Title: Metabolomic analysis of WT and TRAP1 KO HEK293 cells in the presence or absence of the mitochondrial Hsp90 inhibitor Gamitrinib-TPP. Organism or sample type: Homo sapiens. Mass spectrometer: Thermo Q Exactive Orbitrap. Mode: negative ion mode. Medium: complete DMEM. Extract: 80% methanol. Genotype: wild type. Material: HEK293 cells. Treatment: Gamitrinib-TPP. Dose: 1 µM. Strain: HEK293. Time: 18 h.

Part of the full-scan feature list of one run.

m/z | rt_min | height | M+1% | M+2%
137.941 | 10.56 | 4.9e4 | - | -
146.867 | 10.58 | 2.8e5 | - | -
124.013 | 10.58 | 1.9e5 | - | -
134.944 | 10.58 | 1.7e5 | - | -
129.893 | 10.58 | 1.5e5 | - | -
346.891 | 10.58 | 1.5e5 | - | -
162.843 | 10.58 | 1.2e5 | - | -
316.902 | 10.58 | 1.1e5 | - | -
347.103 | 10.58 | 1.1e5 | - | -
439.876 | 10.58 | 9.5e4 | - | -
134.884 | 10.58 | 8.5e4 | - | -
318.011 | 10.58 | 8.2e4 | - | -
250.976 | 10.58 | 7.8e4 | - | -
198.018 | 10.58 | 7.8e4 | - | -
194.059 | 10.58 | 6.0e4 | - | -
273.008 | 10.58 | 3.3e4 | - | -
89.970 | 10.60 | 2.8e5 | - | -
356.915 | 10.60 | 2.2e5 | - | -
144.971 | 10.60 | 2.1e5 | - | -
144.870 | 10.60 | 2.0e5 | - | -
277.931 | 10.60 | 1.2e5 | - | -
328.484 | 10.60 | 1.1e5 | - | -
259.921 | 10.60 | 9.9e4 | - | -
396.865 | 10.60 | 9.7e4 | - | -
206.103 | 10.60 | 9.2e4 | - | -
348.888 | 10.60 | 6.3e4 | - | -
216.965 | 10.60 | 6.1e4 | - | -
154.015 | 10.60 | 5.8e4 | - | -
125.004 | 10.62 | 3.0e5 | - | -
390.886 | 10.62 | 1.8e5 | - | -
233.935 | 10.62 | 1.7e5 | - | -
125.946 | 10.62 | 1.3e5 | - | -
176.981 | 10.62 | 1.3e5 | - | -
212.936 | 10.62 | 1.3e5 | - | -
329.483 | 10.62 | 1.1e5 | - | -
218.067 | 10.62 | 1.1e5 | - | -
250.026 | 10.62 | 8.3e4 | - | -
199.937 | 10.62 | 8.0e4 | - | -
178.978 | 10.62 | 6.0e4 | - | -
240.982 | 10.64 | 2.5e5 | - | -
